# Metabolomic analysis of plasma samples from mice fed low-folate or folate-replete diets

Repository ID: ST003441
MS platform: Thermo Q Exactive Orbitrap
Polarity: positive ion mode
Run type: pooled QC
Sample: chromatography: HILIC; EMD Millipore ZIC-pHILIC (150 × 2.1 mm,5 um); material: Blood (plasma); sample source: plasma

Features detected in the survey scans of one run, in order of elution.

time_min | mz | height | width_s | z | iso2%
4.42 | 212.011 | 9.5e4 | 22 | - | -
4.42 | 204.123 | 7.9e4 | 41 | - | -
4.42 | 248.164 | 5.5e4 | 24 | - | -
4.42 | 814.628 | 5.2e4 | 13 | - | -
4.44 | 271.166 | 8.3e4 | 192 | - | -
4.44 | 244.933 | 7.7e4 | 134 | - | -
4.44 | 146.118 | 6.4e4 | 16 | - | -
4.44 | 126.055 | 6.3e4 | 59 | - | -
4.44 | 331.201 | 5.9e4 | 34 | - | -
4.44 | 277.180 | 5.1e4 | 25 | - | -
4.44 | 182.118 | 4.9e4 | 16 | - | -
4.46 | 136.062 | 3.1e5 | 18 | - | -
4.46 | 164.092 | 1.3e5 | 21 | - | -
4.46 | 199.108 | 7.7e4 | 43 | - | -
4.46 | 123.080 | 6.5e4 | 64 | - | -
4.46 | 195.113 | 5.3e4 | 17 | - | -
4.46 | 338.341 | 5.0e4 | 17 | - | -
4.48 | 396.915 | 1.6e5 | 133 | - | -
4.48 | 271.092 | 1.3e5 | 18 | - | -
4.48 | 828.418 | 8.1e4 | 8 | - | -
4.48 | 71.085 | 5.2e4 | 18 | - | -
4.50 | 212.179 | 1.5e5 | 16 | - | -
4.50 | 176.038 | 8.9e4 | 22 | - | -
4.50 | 160.069 | 7.2e4 | 24 | - | -
4.50 | 203.092 | 6.1e4 | 27 | - | -
4.50 | 167.118 | 5.8e4 | 13 | - | -
4.50 | 151.075 | 5.3e4 | 13 | - | -
4.50 | 299.160 | 4.9e4 | 16 | - | -
4.52 | 504.861 | 6.6e4 | 21 | - | -
4.54 | 115.087 | 4.4e5 | 10 | - | -
4.54 | 176.084 | 2.6e5 | 13 | - | -
4.54 | 212.081 | 1.4e5 | 29 | - | -
4.54 | 176.081 | 9.4e4 | 14 | - | -
4.54 | 169.134 | 7.7e4 | 107 | - | -
4.54 | 283.165 | 7.3e4 | 124 | - | -
4.54 | 406.222 | 6.3e4 | 40 | - | -
4.54 | 186.113 | 6.2e4 | 59 | - | -
4.54 | 175.108 | 6.1e4 | 11 | - | -
4.54 | 176.106 | 6.0e4 | 21 | - | -
4.54 | 86.096 | 5.6e4 | 16 | - | -
4.54 | 110.060 | 5.1e4 | 24 | - | -
4.56 | 217.118 | 2.2e5 | 27 | - | -
4.56 | 199.169 | 1.6e5 | 199 | - | -
4.56 | 176.029 | 1.2e5 | 22 | - | -
4.56 | 238.119 | 8.0e4 | 29 | - | -
4.56 | 179.064 | 7.3e4 | 121 | - | -
4.56 | 898.783 | 6.8e4 | 27 | - | -
4.58 | 873.773 | 6.1e4 | 8 | - | -
4.58 | 102.063 | 5.8e4 | 19 | - | -
4.58 | 392.960 | 5.3e4 | 22 | - | -
4.58 | 194.886 | 5.0e4 | 13 | - | -
4.60 | 176.154 | 1.3e5 | 17 | - | -
4.60 | 187.108 | 9.0e4 | 57 | - | -
4.60 | 160.133 | 7.5e4 | 10 | - | -
4.60 | 536.165 | 6.8e4 | 23 | - | -
4.60 | 130.055 | 6.2e4 | 10 | - | -
4.60 | 515.987 | 6.2e4 | 28 | - | -
4.62 | 242.100 | 3.7e5 | 28 | - | -
4.62 | 202.107 | 2.0e5 | 31 | - | -
4.62 | 210.134 | 9.6e4 | 16 | - | -
4.62 | 139.112 | 6.6e4 | 45 | - | -
4.62 | 195.138 | 4.9e4 | 13 | - | -
4.64 | 176.102 | 1.3e5 | 19 | - | -
4.64 | 139.042 | 9.4e4 | 14 | - | -
4.64 | 141.091 | 6.8e4 | 29 | - | -
4.64 | 168.113 | 6.3e4 | 90 | - | -
4.64 | 172.170 | 6.1e4 | 28 | - | -
4.64 | 135.096 | 5.8e4 | 77 | - | -
4.64 | 192.102 | 5.6e4 | 24 | - | -
4.64 | 133.101 | 5.3e4 | 18 | - | -
4.66 | 114.069 | 2.5e5 | 5 | - | -
4.66 | 114.071 | 1.4e5 | 7 | - | -
4.66 | 254.069 | 7.7e4 | 18 | - | -
4.66 | 90.063 | 5.8e4 | 22 | - | -
4.66 | 421.200 | 5.5e4 | 16 | - | -
4.66 | 152.057 | 5.1e4 | 11 | - | -
4.68 | 198.074 | 3.7e5 | 16 | - | -
4.68 | 131.034 | 3.0e5 | 24 | - | -
4.68 | 86.071 | 8.1e4 | 14 | - | -
4.68 | 217.015 | 7.7e4 | 14 | - | -
4.68 | 166.117 | 7.3e4 | 119 | - | -
4.68 | 235.169 | 5.8e4 | 6 | - | -
4.68 | 190.117 | 5.6e4 | 24 | - | -
4.68 | 137.071 | 5.0e4 | 16 | - | -
4.70 | 171.076 | 2.7e5 | 47 | - | -
4.70 | 115.063 | 2.5e5 | 13 | - | -
4.70 | 136.048 | 1.6e5 | 13 | - | -
4.70 | 184.097 | 1.3e5 | 35 | - | -
4.70 | 227.125 | 1.2e5 | 10 | - | -
4.70 | 172.060 | 7.3e4 | 8 | - | -
4.70 | 116.079 | 6.8e4 | 16 | - | -
4.70 | 326.158 | 6.1e4 | 10 | - | -
4.70 | 71.085 | 4.8e4 | 19 | - | -
4.72 | 328.173 | 2.1e5 | 16 | - | -
4.72 | 177.089 | 1.9e5 | 21 | - | -
4.72 | 168.150 | 1.2e5 | 59 | - | -
4.72 | 186.076 | 1.0e5 | 16 | - | -
4.72 | 273.144 | 6.5e4 | 8 | - | -
4.74 | 129.104 | 3.6e5 | 6 | - | -
4.74 | 118.082 | 1.4e5 | 14 | - | -
4.74 | 85.028 | 1.0e5 | 28 | - | -
4.74 | 422.184 | 5.7e4 | 8 | - | -
4.74 | 318.300 | 5.7e4 | 19 | - | -
4.76 | 780.550 | 8.8e4 | 18 | - | -
4.76 | 114.034 | 8.7e4 | 13 | - | -
4.76 | 137.046 | 8.1e4 | 22 | - | -
4.76 | 176.107 | 6.7e4 | 10 | - | -
4.76 | 258.153 | 5.5e4 | 7 | - | -
4.76 | 100.039 | 5.2e4 | 34 | - | -
4.78 | 325.154 | 3.7e5 | 17 | - | -
4.78 | 339.141 | 1.7e5 | 11 | - | -
4.78 | 342.160 | 9.5e4 | 8 | - | -
4.78 | 184.206 | 7.4e4 | 38 | - | -
4.78 | 240.123 | 6.2e4 | 18 | - | -
4.78 | 253.180 | 6.1e4 | 30 | - | -
4.78 | 186.185 | 5.6e4 | 10 | - | -
4.80 | 134.118 | 8.1e4 | 13 | - | -
4.80 | 138.103 | 7.7e4 | 37 | - | -
4.80 | 200.128 | 7.2e4 | 12 | - | -
4.80 | 296.149 | 6.7e4 | 29 | - | -
4.80 | 113.090 | 5.1e4 | 12 | - | -
4.80 | 191.160 | 5.0e4 | 14 | - | -
4.82 | 151.097 | 1.6e5 | 6 | - | -
4.82 | 125.082 | 1.2e5 | 31 | - | -
4.82 | 300.144 | 5.8e4 | 13 | - | -
4.82 | 145.979 | 5.4e4 | 61 | - | -
4.82 | 89.079 | 5.2e4 | 17 | - | -
4.84 | 112.051 | 3.8e5 | 20 | - | -
4.84 | 116.071 | 3.3e5 | 24 | - | -
4.84 | 116.034 | 9.7e4 | 14 | - | -
4.84 | 151.087 | 9.2e4 | 92 | - | -
4.84 | 193.083 | 9.0e4 | 12 | - | -
4.84 | 248.064 | 8.0e4 | 12 | - | -
4.84 | 184.058 | 7.4e4 | 16 | - | -
4.84 | 208.072 | 7.0e4 | 17 | - | -
4.84 | 176.071 | 6.9e4 | 14 | - | -
4.84 | 169.122 | 5.6e4 | 13 | - | -
4.84 | 314.179 | 5.0e4 | 22 | - | -
4.86 | 215.139 | 1.7e5 | 40 | - | -
4.86 | 338.144 | 8.5e4 | 30 | - | -
4.86 | 338.161 | 5.8e4 | 28 | - | -
4.86 | 338.341 | 5.8e4 | 12 | - | -
4.86 | 211.108 | 5.8e4 | 8 | - | -
4.86 | 139.112 | 5.6e4 | 17 | - | -
4.88 | 144.138 | 1.9e5 | 17 | - | -
4.88 | 437.170 | 1.2e5 | 17 | - | -
4.88 | 257.165 | 1.0e5 | 29 | - | -
4.90 | 166.107 | 1.3e5 | 16 | - | -
4.90 | 220.133 | 6.7e4 | 22 | - | -
4.90 | 182.093 | 6.1e4 | 16 | - | -
4.92 | 86.060 | 4.1e5 | 42 | - | -
4.92 | 181.053 | 2.3e5 | 18 | - | -
4.92 | 149.081 | 2.0e5 | 16 | - | -
4.92 | 208.108 | 1.1e5 | 88 | - | -
4.92 | 393.290 | 9.6e4 | 162 | - | -
4.92 | 237.087 | 9.3e4 | 18 | - | -
4.92 | 134.027 | 7.0e4 | 12 | - | -
4.92 | 88.039 | 6.7e4 | 23 | - | -
4.92 | 168.102 | 6.6e4 | 18 | - | -
4.92 | 288.144 | 6.1e4 | 17 | - | -
4.92 | 87.399 | 5.3e4 | 33 | - | -
4.94 | 146.118 | 2.3e5 | 23 | - | -
4.94 | 120.076 | 1.5e5 | 7 | - | -
4.94 | 171.063 | 9.7e4 | 17 | - | -
4.94 | 244.118 | 8.3e4 | 63 | - | -
4.94 | 170.081 | 7.5e4 | 135 | - | -
4.94 | 188.092 | 6.8e4 | 8 | - | -
4.94 | 245.095 | 6.8e4 | 11 | - | -
4.94 | 704.577 | 6.0e4 | 17 | - | -
4.94 | 206.040 | 5.4e4 | 8 | - | -
4.96 | 380.173 | 1.1e5 | 45 | - | -
4.96 | 74.068 | 9.3e4 | 29 | - | -
4.96 | 549.301 | 8.9e4 | 17 | - | -
4.96 | 462.146 | 6.4e4 | 37 | - | -
4.96 | 125.096 | 6.3e4 | 19 | - | -
4.96 | 84.284 | 4.9e4 | 32 | - | -
4.98 | 166.079 | 2.5e5 | 12 | - | -
4.98 | 138.055 | 2.4e5 | 40 | - | -
4.98 | 113.060 | 1.6e5 | 16 | - | -
4.98 | 298.114 | 1.6e5 | 19 | - | -
4.98 | 297.159 | 1.2e5 | 42 | - | -
4.98 | 163.042 | 9.5e4 | 22 | - | -
4.98 | 119.073 | 9.2e4 | 6 | - | -
4.98 | 834.092 | 7.9e4 | 7 | - | -
4.98 | 137.071 | 7.8e4 | 10 | - | -
4.98 | 370.354 | 5.9e4 | 17 | - | -
4.98 | 167.045 | 5.5e4 | 14 | - | -
5.00 | 212.103 | 3.5e5 | 24 | - | -
5.00 | 120.086 | 2.4e5 | 6 | - | -
5.00 | 166.144 | 1.4e5 | 18 | - | -
5.00 | 120.116 | 1.1e5 | 18 | - | -
5.00 | 828.750 | 7.8e4 | 17 | - | -
5.00 | 217.140 | 7.6e4 | 23 | - | -
5.00 | 183.113 | 6.0e4 | 10 | - | -
5.00 | 87.399 | 5.4e4 | 30 | - | -
5.00 | 83.049 | 5.3e4 | 19 | - | -
5.00 | 150.121 | 5.2e4 | 13 | - | -
5.00 | 734.568 | 5.0e4 | 8 | - | -
5.02 | 128.082 | 2.2e5 | 8 | - | -
5.02 | 140.082 | 1.7e5 | 47 | - | -
